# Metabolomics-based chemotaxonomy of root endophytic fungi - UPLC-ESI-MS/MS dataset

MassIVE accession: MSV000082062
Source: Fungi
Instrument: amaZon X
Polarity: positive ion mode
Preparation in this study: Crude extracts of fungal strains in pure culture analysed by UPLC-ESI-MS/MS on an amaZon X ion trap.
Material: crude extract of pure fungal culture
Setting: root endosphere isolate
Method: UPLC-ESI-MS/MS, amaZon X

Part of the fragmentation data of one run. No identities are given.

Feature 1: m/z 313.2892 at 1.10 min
121.0361 [1787] 123.0792 [1335] 125.0531 [1103] 133.0613 [1359] 139.0410 [1722]
175.0844 [1110] 184.0876 [1594] 199.1221 [1573] 200.9936 [1338] 210.0469 [1816]
215.7865 [1324] 219.1148 [1620] 256.1025 [1531] 267.1644 [2910] 268.0995 [2483]
277.1210 [2035] 293.1410 [2009] 294.1531 [2311] 295.0143 [1207] 295.9921 [1799]
296.2676 [10000] 297.1379 [3259]

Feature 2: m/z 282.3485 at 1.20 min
121.1203 [966] 125.1429 [638] 135.1606 [2084] 137.1360 [1102] 149.1414 [2061]
151.1254 [825] 153.1148 [735] 163.1722 [1414] 165.1453 [778] 167.1000 [759]
177.1431 [1827] 180.8614 [629] 191.1781 [1462] 226.2375 [1387] 237.0598 [1907]
245.1253 [1782] 247.2584 [10000] 248.2448 [1030] 263.2221 [4128] 264.2244 [1218]
265.2240 [8384] 280.7891 [665]

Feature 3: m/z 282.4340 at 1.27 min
109.1271 [724] 121.1429 [900] 124.1123 [591] 135.1061 [1071] 149.0385 [1456]
153.0433 [782] 163.1674 [1736] 179.1603 [724] 184.2012 [593] 191.1525 [1030]
195.1321 [614] 226.0267 [1716] 236.9855 [1049] 239.0898 [580] 245.0949 [1456]
246.0706 [587] 247.2015 [10000] 248.2412 [1969] 263.1793 [2394] 264.2684 [686]
265.2119 [4807] 266.2572 [1289]

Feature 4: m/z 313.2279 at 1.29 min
137.1576 [1920] 182.0843 [1343] 187.1746 [1970] 190.9319 [1209] 191.9487 [1571]
194.1156 [2817] 213.1155 [1829] 219.1541 [3330] 237.2618 [1940] 239.0659 [1265]
251.0531 [1316] 253.1445 [1580] 257.2343 [6860] 267.0185 [2079] 277.7723 [1675]
292.8967 [1337] 293.3023 [1421] 294.9902 [2045] 295.1456 [1322] 296.3179 [10000]
297.0031 [1587] 297.2900 [1626]

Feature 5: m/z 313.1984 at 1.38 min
123.1128 [2681] 125.0858 [2178] 139.1782 [1141] 147.1645 [1362] 151.0215 [1257]
216.1276 [1183] 219.0098 [1648] 228.1598 [1393] 237.0989 [1935] 239.0446 [1847]
253.9685 [2179] 257.0398 [1830] 277.2432 [1459] 284.1871 [1459] 284.9637 [1191]
286.8346 [1194] 289.8035 [1749] 293.7123 [1249] 294.1981 [2915] 295.1723 [2761]
296.2985 [10000] 297.1230 [5747]

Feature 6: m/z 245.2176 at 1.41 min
120.0512 [5273] 144.1133 [7510] 157.0919 [3472] 165.0998 [2847] 169.1779 [2494]
169.9489 [2280] 183.2010 [6104] 185.0687 [6621] 186.1778 [2861] 189.1493 [5654]
191.0612 [4248] 199.0491 [10000] 201.9640 [3572] 203.0412 [1835] 209.1555 [6055]
215.1225 [8198] 216.9540 [3530] 217.1363 [6421] 225.1022 [7261] 226.0562 [3948]
227.1381 [3115] 243.1155 [4116]

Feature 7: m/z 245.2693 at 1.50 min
119.0841 [1199] 120.0810 [7681] 144.0585 [2786] 144.9663 [3167] 156.9904 [1021]
165.0069 [4688] 165.9907 [1608] 169.0513 [1265] 171.1292 [3884] 184.8657 [1447]
185.1424 [2881] 186.0839 [1194] 197.1154 [1599] 199.0792 [10000] 200.9942 [1514]
203.8820 [1924] 217.2373 [6011] 224.8233 [2397] 225.8972 [1379] 226.1170 [1095]
226.9599 [1285] 227.1770 [1666]

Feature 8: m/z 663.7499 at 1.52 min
446.8760 [418] 495.2332 [2822] 495.4241 [366] 496.0453 [455] 496.3362 [1888]
497.1000 [353] 497.2848 [599] 549.5563 [742] 551.2965 [7393] 552.2467 [2629]
553.2977 [673] 571.7455 [480] 574.3040 [384] 602.9620 [364] 607.3463 [10000]
608.3009 [2920] 608.8953 [513] 615.9909 [407] 616.9784 [546] 617.8984 [521]
645.0739 [880] 645.5657 [508]

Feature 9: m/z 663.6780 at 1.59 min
265.8969 [379] 495.3008 [2158] 496.3216 [1980] 497.2797 [512] 551.2491 [9541]
551.4236 [1494] 552.2910 [5132] 553.2501 [386] 604.8483 [430] 607.2993 [10000]
607.5786 [468] 608.3146 [3574] 609.3442 [385] 617.1136 [402] 618.0561 [387]
618.8776 [372] 627.2419 [386] 642.0533 [728] 644.6542 [415] 645.3298 [372]
647.5137 [435] 656.0852 [460]

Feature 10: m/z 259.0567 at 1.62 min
108.0759 [3203] 131.0474 [3501] 155.1131 [1693] 161.0844 [1542] 173.0219 [1716]
173.9756 [10000] 199.0653 [1417] 200.2297 [1293] 208.1157 [1488] 215.1781 [1868]
222.9977 [2612] 228.9239 [5449] 230.1186 [3542] 231.0205 [2325] 233.7896 [6655]
235.7390 [2715] 239.1749 [5513] 240.1021 [5337] 241.1383 [1819] 241.8737 [1656]
242.7710 [2279] 255.9595 [1407]

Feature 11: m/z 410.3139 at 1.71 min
162.1167 [4497] 163.0909 [3054] 190.0243 [8135] 191.0880 [1791] 217.1378 [1787]
257.1746 [1470] 267.1324 [1696] 269.1925 [1447] 271.1828 [1542] 283.1071 [10000]
284.0987 [4141] 287.2941 [1508] 288.9818 [1379] 289.1553 [1312] 312.0757 [1777]
323.9467 [1495] 336.1452 [1376] 339.1115 [1334] 346.1166 [1519] 381.0768 [1249]
383.2653 [1583] 393.2404 [3345]

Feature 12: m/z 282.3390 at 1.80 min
111.1469 [1996] 121.0704 [1094] 123.0437 [735] 134.0881 [757] 135.1786 [2181]
149.1070 [2035] 151.1637 [1213] 156.1057 [889] 163.1324 [2842] 184.2026 [706]
191.1635 [1362] 205.1649 [791] 218.9809 [1010] 225.9979 [1082] 237.0105 [1416]
245.1210 [1842] 247.2238 [8389] 248.1841 [1748] 263.1639 [3430] 264.2106 [752]
265.2183 [10000] 266.2500 [2109]

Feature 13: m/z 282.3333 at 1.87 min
109.1286 [987] 111.1313 [810] 114.1154 [561] 128.0568 [750] 135.1484 [1904]
137.0744 [572] 163.1259 [1477] 165.1056 [923] 167.0506 [685] 177.0906 [1070]
184.1615 [652] 191.0288 [845] 191.1972 [525] 195.1602 [826] 226.1239 [1608]
237.0289 [1375] 245.1674 [1517] 247.2286 [10000] 248.2076 [1073] 263.1923 [2727]
264.2600 [787] 265.2546 [4885]

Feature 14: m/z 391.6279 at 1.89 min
148.9988 [10000] 150.0232 [2859] 167.0247 [2324] 211.0791 [949] 245.1156 [1001]
249.0980 [1555] 251.1231 [1718] 253.0944 [1056] 267.1753 [1151] 268.1691 [8599]
269.2202 [1869] 278.9971 [3154] 279.1691 [942] 324.9940 [1383] 326.8559 [978]
335.2896 [2042] 350.0412 [1514] 352.3658 [1217] 372.2356 [981] 373.3786 [1301]
375.1868 [3677] 389.8320 [1196]

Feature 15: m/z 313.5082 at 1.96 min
103.1143 [1582] 134.9974 [1390] 139.0531 [1254] 168.0845 [1387] 182.2102 [1515]
197.0685 [1246] 211.1780 [1284] 214.1476 [2203] 239.2252 [2593] 251.0879 [1283]
251.8707 [1174] 259.1897 [1238] 277.1920 [2290] 278.1799 [1797] 285.1802 [1328]
290.9906 [1127] 293.0678 [2001] 294.3348 [2327] 294.9602 [1211] 296.2942 [10000]
297.2253 [1841] 311.3708 [1162]

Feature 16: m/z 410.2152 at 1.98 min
121.1116 [1086] 148.9966 [779] 156.0068 [784] 162.0463 [1611] 163.1425 [1600]
190.0421 [4636] 217.1683 [1732] 229.1734 [788] 231.1547 [1855] 247.1189 [833]
259.1143 [928] 265.9907 [793] 273.2626 [759] 283.1707 [10000] 284.2032 [3557]
288.9617 [1748] 363.2091 [960] 370.9567 [840] 373.2004 [809] 391.1310 [2080]
391.4684 [1827] 393.1792 [901]

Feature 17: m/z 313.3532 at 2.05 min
103.0732 [3921] 109.1246 [5288] 123.1056 [8262] 146.9905 [3086] 157.1791 [3237]
158.0842 [2432] 234.0739 [3918] 239.0602 [2426] 251.8776 [5986] 256.9686 [3945]
264.0840 [2754] 267.0591 [4150] 267.2130 [4143] 269.8525 [4836] 277.2826 [5586]
278.1082 [3171] 292.2719 [3896] 293.2757 [4233] 294.9366 [2949] 295.1282 [6128]
296.2463 [8174] 297.1946 [10000]

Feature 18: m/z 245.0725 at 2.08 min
120.1110 [10000] 144.1067 [1403] 151.0504 [2322] 152.9279 [2156] 165.1339 [1666]
173.0505 [2939] 183.0168 [1952] 185.0466 [1940] 187.0531 [1410] 198.1237 [2590]
199.1027 [9561] 201.1748 [2457] 202.0198 [1398] 215.1163 [1818] 217.1310 [5205]
220.9281 [1365] 225.0485 [2216] 226.0858 [1361] 226.9084 [3464] 227.1325 [1934]
235.0530 [3296] 237.7719 [3406]

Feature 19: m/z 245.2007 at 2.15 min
105.1021 [1753] 143.0468 [2301] 144.1152 [1483] 148.0844 [1824] 159.0991 [2202]
165.0086 [3120] 171.0675 [3064] 174.9907 [2175] 175.8340 [1681] 187.1506 [2781]
197.8474 [1304] 198.0756 [2600] 199.1035 [10000] 201.0788 [4031] 203.9183 [2207]
209.0391 [1567] 215.1544 [5454] 217.1176 [6416] 225.2754 [1898] 226.0546 [1705]
226.8857 [1509] 227.1581 [3677]

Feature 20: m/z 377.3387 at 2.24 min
107.0157 [1219] 155.0708 [1614] 157.0818 [2869] 163.1467 [1149] 171.1069 [1433]
195.1249 [1743] 197.1398 [1763] 235.1285 [1447] 237.0959 [1185] 249.2080 [1340]
250.1273 [1653] 251.1379 [10000] 252.1115 [4666] 253.3174 [1760] 293.2173 [1172]
322.0116 [1687] 341.3807 [1235] 347.8677 [1259] 356.1331 [1351] 359.2035 [3186]
360.1323 [2683] 361.1041 [2551]

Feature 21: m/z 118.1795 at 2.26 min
100.0499 [10000]

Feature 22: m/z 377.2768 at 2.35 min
157.0730 [1605] 159.0869 [2505] 171.0752 [1554] 195.0135 [1335] 197.1529 [2150]
199.1139 [900] 223.1822 [1130] 224.2009 [851] 249.0998 [937] 251.1469 [10000]
252.1123 [2776] 252.2932 [829] 253.2011 [1058] 254.1855 [853] 277.1998 [851]
293.1125 [1744] 359.1982 [3340] 359.9899 [929] 360.9120 [825] 361.2162 [1279]
361.8799 [810] 374.0471 [895]

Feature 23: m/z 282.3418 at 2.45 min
111.1104 [620] 121.1258 [1429] 125.1509 [653] 135.1487 [1516] 149.1610 [1663]
151.0746 [1051] 163.1126 [1010] 177.1844 [833] 181.1215 [623] 191.1509 [977]
198.1826 [770] 207.1493 [921] 209.0450 [578] 226.0574 [720] 237.0122 [799]
245.1818 [772] 246.1119 [813] 247.2021 [10000] 263.0986 [3467] 264.2329 [984]
265.2352 [8057] 266.2217 [1921]

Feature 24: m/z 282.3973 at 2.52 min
111.1185 [684] 135.1252 [1573] 139.1224 [623] 149.1824 [597] 151.0974 [864]
153.1391 [619] 163.0256 [702] 165.1973 [707] 177.1085 [1249] 181.0767 [801]
185.0893 [628] 186.9955 [656] 226.0267 [1312] 237.0816 [1624] 245.1642 [1562]
247.2415 [10000] 248.1543 [732] 263.1131 [1665] 263.3188 [984] 264.1219 [723]
265.2365 [5171] 265.8930 [593]

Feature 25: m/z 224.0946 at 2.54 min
106.9592 [1183] 113.1469 [2554] 116.9909 [2264] 119.1531 [4915] 123.1248 [4719]
153.0531 [2295] 158.0521 [1196] 160.9069 [10000] 162.9023 [1775] 164.0842 [4045]
165.0258 [3376] 168.0197 [1311] 178.0893 [7402] 181.0736 [4419] 183.9196 [2139]
191.9903 [2452] 195.0865 [1599] 200.8967 [1909] 203.1465 [1343] 203.8846 [4175]
204.0987 [7676] 205.0433 [4941]

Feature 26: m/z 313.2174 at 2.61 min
111.1187 [3687] 121.0755 [2305] 142.9906 [1526] 148.8967 [1417] 163.0533 [1702]
171.0532 [2079] 172.1952 [2642] 181.2195 [2220] 183.1501 [2368] 187.1663 [2047]
203.0218 [1509] 211.0439 [3687] 228.2093 [2124] 237.2723 [3726] 255.1469 [1407]
257.2033 [2695] 272.1779 [1372] 284.0975 [1880] 293.2202 [1887] 294.9394 [1365]
296.2861 [10000] 296.9330 [1323]

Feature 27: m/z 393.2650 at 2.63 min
149.0016 [2292] 195.0467 [2424] 250.0051 [2019] 251.1616 [5381] 267.0551 [3496]
268.1082 [10000] 269.2004 [5259] 305.2406 [1703] 309.2032 [2074] 332.0245 [1962]
334.1760 [2864] 335.3094 [5244] 336.0479 [1882] 345.8901 [1965] 352.2101 [2260]
356.9016 [1799] 375.0558 [1893] 375.3305 [6460] 376.2960 [9321] 376.8828 [2074]
377.1757 [4143] 377.3433 [2585]

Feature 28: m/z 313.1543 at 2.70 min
110.0871 [2861] 125.1410 [1340] 131.0449 [1299] 172.1495 [2462] 175.0531 [1295]
177.0324 [1835] 191.0220 [1566] 194.9578 [1567] 205.0843 [1210] 221.0180 [3616]
253.1160 [1066] 257.1546 [3303] 266.1956 [1436] 269.7966 [1191] 272.1488 [1398]
272.9853 [1262] 294.1364 [2402] 295.2358 [2651] 296.2917 [10000] 297.1019 [1823]
306.0752 [1160] 309.7406 [1191]

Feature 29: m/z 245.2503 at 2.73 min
119.0203 [3286] 120.0341 [6133] 122.0529 [2129] 131.0718 [3391] 151.0533 [1847]
159.0722 [2954] 161.0900 [3672] 165.0544 [5405] 170.9907 [1752] 183.0224 [2390]
185.0656 [2625] 191.0531 [4441] 195.9904 [1765] 197.0214 [6143] 197.8914 [1920]
199.1806 [6147] 203.8482 [4348] 209.2021 [5059] 214.9034 [1724] 216.0218 [2172]
217.0404 [6890] 227.0268 [10000]

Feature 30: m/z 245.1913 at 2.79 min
120.0678 [4192] 131.0704 [6001] 135.1155 [2175] 159.1028 [4932] 164.9905 [2469]
181.1764 [2153] 185.0394 [3772] 187.0840 [2141] 199.1893 [8218] 201.0532 [2288]
201.8966 [2507] 209.0453 [3079] 215.0930 [3567] 217.1064 [10000] 218.0559 [2537]
221.8444 [4175] 222.8589 [1947] 225.0219 [1998] 225.9787 [4136] 227.0203 [6323]
227.2254 [2197] 229.2095 [1973]

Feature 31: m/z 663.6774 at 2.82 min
412.2458 [381] 495.2121 [1726] 496.2289 [2059] 551.2739 [7192] 552.2430 [2886]
553.3904 [455] 602.7963 [720] 607.2976 [10000] 607.5531 [502] 608.3195 [2352]
615.7623 [541] 616.0051 [441] 616.5499 [726] 616.8048 [555] 617.6512 [458]
624.0882 [401] 626.5859 [443] 635.3372 [394] 639.5550 [518] 643.0656 [416]
643.6884 [783] 645.2471 [390]

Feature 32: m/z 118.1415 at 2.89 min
107.2719 [10000] 107.5637 [4224]

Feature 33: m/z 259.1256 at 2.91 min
143.1466 [1761] 144.9275 [1432] 165.8654 [2347] 168.1162 [3289] 173.9471 [10000]
175.0844 [1718] 185.1152 [1265] 186.0221 [1439] 197.8655 [1727] 200.2094 [3708]
201.0677 [5923] 203.1198 [3662] 207.0533 [3257] 218.1782 [2578] 223.0220 [2124]
229.0799 [3035] 230.1550 [4832] 235.7712 [7085] 238.9932 [1304] 240.1650 [5112]
240.9967 [1906] 242.0842 [2517]

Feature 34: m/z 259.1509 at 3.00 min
103.1157 [1769] 107.1018 [2451] 109.1040 [2651] 130.0243 [4377] 131.0239 [1843]
143.0082 [4570] 148.9594 [2568] 160.9902 [2216] 173.9703 [8184] 177.1467 [2006]
186.8343 [2292] 197.0579 [2151] 201.2261 [3843] 218.7795 [2264] 219.9594 [3354]
225.9999 [2791] 231.1833 [2133] 235.8217 [2700] 239.1189 [2705] 240.1173 [10000]
240.9500 [6001] 241.1929 [2297]

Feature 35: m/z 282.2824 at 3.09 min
111.0815 [751] 114.1279 [857] 121.1647 [889] 123.1370 [1425] 135.0953 [2181]
149.0871 [1626] 163.1835 [2054] 165.1426 [723] 167.1038 [638] 181.1090 [881]
192.0843 [587] 193.2211 [632] 226.0362 [2375] 236.9586 [866] 238.1271 [600]
241.8313 [656] 245.1514 [3442] 247.2505 [10000] 263.2324 [3296] 264.1145 [2032]
265.2220 [8613] 266.1471 [840]

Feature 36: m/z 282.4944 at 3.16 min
109.0694 [710] 121.1520 [820] 133.1017 [714] 135.1114 [2200] 139.1327 [1289]
151.1596 [876] 156.0364 [499] 163.0240 [809] 163.1964 [840] 177.1749 [521]
184.2239 [662] 185.0983 [500] 191.1914 [794] 226.0620 [1840] 237.0475 [1783]
245.1575 [867] 247.2853 [10000] 248.1824 [1636] 263.0856 [1593] 263.8040 [534]
264.0593 [631] 265.2364 [7437]

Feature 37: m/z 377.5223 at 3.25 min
157.1003 [2395] 159.0839 [2157] 171.1579 [1112] 195.1180 [1639] 198.0907 [898]
210.0739 [967] 223.1309 [1162] 251.1889 [10000] 252.1480 [4119] 253.0799 [1617]
293.2120 [912] 296.1466 [1464] 310.1511 [860] 320.0339 [869] 322.0292 [2893]
330.0893 [876] 358.9615 [1333] 359.2516 [967] 361.1180 [1400] 361.3667 [1470]
363.0877 [1054] 373.0958 [905]

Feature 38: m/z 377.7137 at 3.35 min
135.0866 [1121] 159.1437 [3425] 171.1027 [1552] 195.1313 [1746] 197.1400 [4792]
209.0676 [1121] 226.0897 [1083] 231.1222 [1225] 249.1319 [2207] 250.1704 [1708]
251.1648 [10000] 252.1647 [2041] 320.1155 [1195] 322.0890 [4639] 323.0874 [2028]
337.1803 [1371] 338.0529 [1049] 347.7576 [1433] 351.3108 [2009] 355.1484 [1044]
358.0226 [2197] 361.2106 [3196]

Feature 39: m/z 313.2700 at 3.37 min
123.1236 [3237] 129.0838 [2798] 177.1104 [3496] 189.0428 [2935] 196.2363 [2607]
221.1377 [3057] 228.1780 [1943] 237.1155 [2054] 251.9011 [2683] 253.0029 [2979]
269.2065 [3130] 269.8076 [1960] 270.9185 [2014] 276.2486 [2839] 277.0712 [3718]
280.2403 [2150] 285.0149 [1971] 291.0202 [2729] 293.1633 [2318] 295.1358 [8286]
296.3272 [10000] 297.0929 [7617]

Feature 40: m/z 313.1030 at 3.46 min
123.0742 [466] 133.1733 [461] 135.1145 [986] 140.8993 [610] 152.0750 [553]
181.1156 [440] 235.1469 [697] 253.1385 [504] 254.0389 [652] 267.1642 [823]
268.2408 [500] 270.1160 [564] 280.1120 [10000] 281.1100 [1331] 283.1001 [1407]
285.1921 [1757] 286.7594 [622] 293.0273 [539] 294.1517 [956] 296.3309 [2458]
297.1566 [1298] 299.7090 [649]

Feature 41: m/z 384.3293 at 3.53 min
145.1084 [953] 161.1165 [2073] 204.0230 [933] 227.0017 [1158] 229.0537 [1338]
243.1443 [1411] 244.1336 [1996] 257.0845 [1092] 259.0713 [1348] 269.0514 [1663]
273.1016 [10000] 274.0865 [974] 316.0076 [1051] 336.2444 [948] 342.1124 [1017]
349.0474 [2024] 356.8081 [1279] 361.2094 [1169] 365.1718 [2184] 365.6858 [1742]
367.0485 [2754] 367.2679 [2607]

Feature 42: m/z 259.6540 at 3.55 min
108.1334 [1436] 117.1425 [1836] 129.0872 [1704] 144.0325 [1641] 146.1470 [2290]
148.0023 [2391] 149.1097 [1248] 171.9281 [1376] 172.8677 [1405] 173.9743 [10000]
187.8740 [1493] 198.9593 [1897] 201.8349 [2419] 211.1468 [3625] 212.0846 [1786]
223.0932 [3879] 227.2094 [1331] 230.0601 [3896] 235.8536 [1934] 240.2661 [2117]
242.0435 [4585] 242.9099 [1774]

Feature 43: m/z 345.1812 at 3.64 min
169.0464 [1202] 170.0060 [397] 195.9907 [324] 203.1084 [443] 224.0647 [344]
277.3031 [330] 287.9653 [381] 299.1347 [340] 302.8232 [415] 313.0964 [10000]
314.0883 [3245] 325.0455 [498] 325.8204 [594] 327.1617 [4492] 328.1280 [1582]

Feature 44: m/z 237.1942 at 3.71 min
118.0304 [10000] 149.9981 [1220] 177.1106 [690] 177.9756 [400] 194.9977 [2463]
219.0235 [395]

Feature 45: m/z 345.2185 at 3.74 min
125.0840 [759] 175.1780 [591] 181.0659 [649] 189.0508 [667] 234.2097 [883]
238.1155 [527] 244.0559 [545] 252.3031 [590] 253.0855 [622] 267.2407 [792]
268.0531 [980] 281.3174 [469] 288.0841 [764] 298.2100 [494] 313.0646 [6421]
314.0966 [461] 325.1441 [1631] 325.8870 [546] 326.0940 [1190] 327.1612 [10000]
328.0039 [657] 329.0724 [693]

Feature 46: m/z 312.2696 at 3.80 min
129.0233 [1467] 133.0664 [2808] 145.0728 [3884] 149.1069 [1561] 177.0289 [8335]
179.1466 [1168] 187.9996 [8179] 205.0578 [1289] 220.0216 [1163] 235.1468 [1247]
246.2481 [1469] 251.9254 [1329] 253.1678 [2216] 255.0407 [1052] 267.1315 [2542]
269.8290 [1340] 283.1886 [4500] 285.0539 [1071] 293.1088 [4714] 293.9647 [1152]
294.3059 [1169] 295.1140 [10000]

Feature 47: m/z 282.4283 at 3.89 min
111.1260 [1006] 135.1520 [1505] 149.1011 [870] 151.0914 [665] 156.2008 [833]
163.1528 [1799] 167.0680 [659] 177.1090 [2578] 191.1655 [2336] 210.2092 [883]
212.2303 [737] 226.0133 [1986] 227.1957 [668] 237.0317 [1705] 245.0992 [1311]
246.1447 [901] 247.1928 [10000] 248.2365 [1224] 252.9556 [679] 263.1611 [1738]
265.1919 [8560] 266.2411 [771]

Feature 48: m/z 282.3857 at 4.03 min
121.1354 [1155] 133.0841 [1975] 135.1569 [1832] 149.1174 [4319] 151.1001 [1519]
153.1797 [1118] 177.1841 [1825] 184.1036 [1273] 193.1604 [967] 205.1383 [1099]
207.0755 [1141] 223.1142 [1086] 226.0223 [2308] 227.2424 [1144] 236.9853 [1394]
245.1258 [3245] 247.2638 [10000] 248.2442 [2107] 254.0789 [1344] 263.0948 [5532]
265.2422 [9497] 266.2308 [1160]

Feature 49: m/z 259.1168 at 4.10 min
105.0215 [985] 129.0528 [1357] 138.0841 [753] 144.0222 [743] 145.0843 [1741]
167.0526 [1637] 173.9230 [10000] 183.0842 [2800] 185.0212 [865] 193.0531 [2356]
197.0711 [1494] 207.2392 [1288] 211.0627 [1014] 213.9839 [1621] 217.0531 [2529]
223.0809 [1735] 237.1152 [1265] 239.0175 [5249] 239.9734 [2402] 241.1269 [2920]
241.9823 [1976] 257.1891 [1051]

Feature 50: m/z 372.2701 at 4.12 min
147.1399 [552] 203.1142 [455] 221.0372 [491] 223.9594 [470] 241.0263 [586]
249.0439 [839] 258.9853 [583] 283.1156 [494] 327.1813 [5269] 327.7615 [524]
328.1548 [1134] 337.0672 [525] 337.2743 [519] 344.0107 [556] 345.8233 [567]
347.6960 [1074] 348.8319 [910] 353.1192 [587] 354.0229 [626] 355.1225 [10000]
356.0453 [1181] 356.2672 [594]

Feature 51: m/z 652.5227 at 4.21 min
227.0974 [509] 244.1162 [8145] 245.0859 [922] 409.2158 [1733] 439.7720 [392]
440.1763 [10000] 441.1764 [2170] 604.7056 [330] 632.6553 [302]

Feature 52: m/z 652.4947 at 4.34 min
214.1652 [948] 244.1532 [6523] 245.1149 [2095] 381.1519 [1628] 409.1459 [2174]
440.1991 [10000] 441.1724 [3428] 521.0683 [1017] 561.8694 [1571] 564.4282 [1616]
587.8010 [2209] 605.5814 [1462] 607.7266 [1313] 609.6212 [1096] 617.4688 [1273]
631.8802 [1415] 633.0272 [1223] 633.8722 [1737] 634.1852 [1019] 634.6986 [1387]
635.1879 [1993] 644.0253 [1119]

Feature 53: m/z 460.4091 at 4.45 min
133.0495 [335] 177.1326 [412] 205.0341 [1140] 223.0722 [331] 249.0822 [884]
251.1222 [1512] 293.0352 [317] 337.1176 [321] 392.2474 [652] 399.1799 [363]
415.2106 [7144] 416.2314 [1467] 425.1255 [1565] 433.2625 [548] 443.1965 [10000]
444.1716 [1633]

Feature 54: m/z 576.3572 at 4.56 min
178.1871 [422] 183.1489 [2294] 184.1051 [382] 211.0756 [2434] 212.0632 [671]
223.1281 [1570] 234.1406 [501] 251.0665 [4561] 275.1780 [392] 326.1782 [7837]
327.1006 [1257] 392.1794 [464] 433.2611 [878] 439.2691 [1146] 461.2450 [10000]
462.2049 [2737] 511.7477 [504] 530.0385 [622] 530.8383 [1023] 539.0001 [630]
547.9633 [471] 556.8812 [883]

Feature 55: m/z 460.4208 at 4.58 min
132.9413 [583] 205.0988 [529] 206.0377 [335] 251.0592 [1643] 251.7921 [346]
334.9597 [446] 348.1313 [422] 355.9571 [770] 371.2440 [442] 392.1685 [1305]
414.0595 [557] 415.1664 [4031] 416.2052 [822] 419.8431 [358] 424.0140 [374]
425.1722 [1482] 431.1646 [379] 433.2713 [1476] 439.4091 [376] 441.0071 [645]
443.1769 [10000] 444.1084 [1481]

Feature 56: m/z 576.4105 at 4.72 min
183.1721 [2615] 211.0244 [2600] 212.1417 [1501] 251.1800 [2776] 326.1468 [5713]
327.1186 [2996] 353.1157 [1974] 461.2614 [10000] 462.2664 [2435] 512.9027 [2573]
517.0618 [1510] 522.4706 [1759] 528.8369 [1768] 529.0245 [2549] 529.8422 [3423]
530.6793 [1565] 531.5452 [1793] 533.1434 [2922] 541.0186 [1531] 557.1396 [1628]
558.2382 [2224] 559.2678 [2023]

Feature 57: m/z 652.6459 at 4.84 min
244.0569 [2505] 368.0724 [725] 393.0816 [908] 415.1552 [775] 440.0816 [1134]
501.0795 [776] 596.3700 [800] 606.6378 [1096] 610.9165 [1065] 611.4886 [793]
614.4906 [1272] 614.8521 [1064] 615.8008 [786] 618.0459 [852] 624.1277 [1071]
631.8455 [723] 634.1470 [992] 634.4039 [788] 634.6705 [1357] 635.2889 [10000]
636.2456 [2235] 637.2767 [905]

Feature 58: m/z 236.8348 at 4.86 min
108.0298 [826] 118.0701 [10000] 119.1456 [488] 121.1332 [453] 123.1598 [431]
133.0739 [779] 135.0936 [605] 147.1215 [980] 150.0063 [871] 159.1132 [339]
161.0771 [567] 162.0675 [334] 175.1601 [581] 177.0517 [2610] 178.1607 [642]
189.1053 [2014] 195.0316 [2271] 199.1356 [625] 205.1141 [1561] 217.1158 [3491]
218.1171 [538] 219.1794 [500]

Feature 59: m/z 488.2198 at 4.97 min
177.0692 [1235] 205.0633 [1663] 206.0607 [373] 221.1194 [490] 248.8496 [587]
249.0796 [967] 283.1127 [507] 309.1447 [587] 327.1958 [1052] 371.2263 [782]
397.1718 [457] 399.1977 [332] 415.2369 [10000] 416.2217 [1968] 425.2146 [638]
443.1632 [4294] 444.1551 [781] 470.0254 [541] 471.8306 [375]

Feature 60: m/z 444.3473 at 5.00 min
177.0602 [3083] 205.0515 [2056] 249.0920 [2023] 310.1705 [4390] 312.0817 [1691]
370.7608 [1675] 371.1936 [5933] 372.2346 [3389] 399.1074 [2231] 408.1560 [2087]
409.1853 [3032] 414.9771 [2910] 415.2409 [10000] 417.0865 [2330] 425.1133 [6064]
426.1596 [3582] 427.0740 [5410] 427.3749 [2140] 428.1874 [3577] 428.7135 [1713]
436.8242 [2344] 441.4174 [2119]

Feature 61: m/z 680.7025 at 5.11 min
205.0671 [1605] 249.0905 [588] 265.0223 [407] 283.1382 [332] 309.1647 [933]
336.9280 [301] 353.1506 [602] 396.2813 [354] 397.1812 [656] 547.2209 [673]
591.2883 [592] 619.2213 [534] 635.2649 [6655] 635.5475 [340] 636.2501 [1235]
645.1927 [1610] 661.4681 [439] 662.6569 [562] 663.2335 [10000] 664.2192 [1078]

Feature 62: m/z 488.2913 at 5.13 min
177.0055 [1543] 313.1158 [1614] 327.0943 [3071] 366.7100 [1470] 371.1388 [3667]
405.9427 [1774] 410.1994 [1632] 415.2589 [10000] 441.2172 [2153] 443.1734 [3862]
445.0742 [1721] 445.9459 [1766] 459.1962 [8472] 460.2093 [2045] 461.1252 [1582]
466.3079 [1454] 466.7570 [1904] 469.0583 [5020] 470.1063 [4114] 471.1270 [7188]
472.2557 [2096] 486.6797 [1602]

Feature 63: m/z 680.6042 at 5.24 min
220.9767 [2001] 377.8970 [1315] 548.3601 [1302] 617.9200 [2888] 623.3930 [2415]
632.6539 [1547] 632.8520 [1899] 635.2748 [4570] 635.6080 [1534] 636.2484 [2416]
639.5550 [1493] 642.8823 [3838] 645.0606 [3096] 660.8193 [2751] 661.3441 [4417]
661.8668 [1597] 662.4462 [2277] 662.9324 [2305] 663.3028 [10000] 663.7719 [1953]
664.0261 [1372] 664.3156 [4060]
